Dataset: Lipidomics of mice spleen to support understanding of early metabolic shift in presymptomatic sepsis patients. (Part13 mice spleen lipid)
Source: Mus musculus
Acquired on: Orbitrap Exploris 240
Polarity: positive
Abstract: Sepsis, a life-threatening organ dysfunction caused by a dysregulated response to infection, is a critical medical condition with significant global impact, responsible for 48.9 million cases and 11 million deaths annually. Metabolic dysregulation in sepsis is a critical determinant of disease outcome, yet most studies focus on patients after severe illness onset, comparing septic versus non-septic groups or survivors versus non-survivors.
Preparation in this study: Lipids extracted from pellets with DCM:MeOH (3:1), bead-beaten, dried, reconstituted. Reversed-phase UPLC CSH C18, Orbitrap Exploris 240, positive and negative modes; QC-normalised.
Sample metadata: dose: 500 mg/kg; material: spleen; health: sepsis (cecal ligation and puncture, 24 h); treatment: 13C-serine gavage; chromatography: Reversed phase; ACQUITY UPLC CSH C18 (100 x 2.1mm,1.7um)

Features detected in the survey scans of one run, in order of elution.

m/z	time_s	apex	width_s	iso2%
1028.227	363	2.9e5	8	91
732.244	365	3.8e5	3	-
687.185	365	3.5e6	6	23
723.143	365	1.4e6	5	60
856.585	365	1.3e6	10	-
828.552	365	9.7e5	4	-
730.245	365	8.7e5	5	-
744.260	365	6.4e5	6	-
890.523	365	2.8e5	3	-
595.136	366	3.4e6	6	43
388.394	366	9.6e5	78	-
758.560	367	1.1e6	13	-
809.579	367	1.6e6	7	-
835.231	368	1.3e6	8	-
268.978	369	3.2e6	7	-
902.265	369	1.2e6	5	-
876.263	369	9.1e5	7	-
445.120	370	3.7e6	5	-
857.202	370	3.5e6	5	-
225.043	370	2.5e6	5	-
212.566	370	2.3e6	7	-
429.089	370	2.1e6	5	-
212.816	370	1.9e6	7	-
227.451	370	1.6e6	6	-
212.559	370	1.5e6	8	-
213.065	370	1.5e6	6	-
372.102	370	1.4e6	6	-
300.061	370	1.2e6	7	-
738.507	370	1.0e6	8	-
865.268	370	2.9e6	7	50
832.584	370	2.0e6	8	-
308.026	370	1.6e6	7	-
248.059	370	1.5e6	8	-
213.060	370	1.2e6	8	-
297.083	370	1.1e6	8	-
223.064	370	1.1e6	7	-
415.037	370	1.0e6	5	-
213.315	370	9.5e5	6	-
285.010	371	2.8e6	7	-
875.178	371	2.5e6	7	-
852.111	371	2.5e6	5	-
901.262	371	1.8e6	5	-
281.051	371	1.3e6	7	-
371.101	372	3.2e6	7	-
864.266	372	2.7e6	8	-
227.447	372	8.3e5	5	-
564.251	374	2.1e6	5	43
526.431	374	4.3e5	4	-
781.558	374	3.9e5	5	-
503.108	376	5.4e5	7	-
519.139	376	1.8e6	5	29
582.473	376	1.4e6	6	-
609.189	376	1.2e6	5	-
655.247	376	3.9e5	3	-
751.583	377	7.1e5	5	-
288.922	377	3.6e5	6	-
759.278	378	6.4e5	6	42
718.538	378	5.0e5	13	-
707.169	378	1.8e6	8	57
563.074	378	1.5e6	5	28
579.106	378	1.1e6	7	42
758.276	378	8.1e5	7	-
728.231	378	7.8e5	7	-
475.004	378	4.2e5	6	-
655.194	378	3.5e5	4	43
727.234	378	2.8e5	6	-
890.575	380	3.9e5	6	-
769.140	380	2.9e5	5	-
716.230	380	5.4e5	7	-
729.230	380	5.2e5	7	-
717.229	380	4.5e5	5	40
780.230	380	2.8e5	25	-
864.228	381	2.9e6	7	62
726.530	381	2.2e6	5	16
940.229	381	9.8e5	6	82
739.527	381	3.8e5	5	-
912.197	382	2.4e6	7	80
768.553	382	2.3e6	7	15
819.173	382	2.2e6	6	59
740.547	382	1.1e6	5	-
968.260	382	9.7e5	7	77
804.551	382	8.2e5	7	-
841.154	382	7.5e5	5	70
681.472	382	7.3e5	6	16
801.161	382	6.4e5	7	-
729.122	382	4.7e5	7	-
954.242	382	3.5e5	7	85
857.129	382	6.9e5	6	67
880.241	382	4.2e5	4	-
810.602	382	3.4e5	7	-
731.123	382	3.2e5	5	-
986.215	384	7.3e5	12	78
786.528	384	3.2e5	9	-
450.431	385	8.8e5	6	-
856.585	387	8.4e5	9	-
654.247	387	8.0e5	6	42
522.150	388	1.7e6	7	30
788.232	388	5.0e5	5	58
878.241	388	3.4e5	4	-
760.201	389	2.6e6	6	60
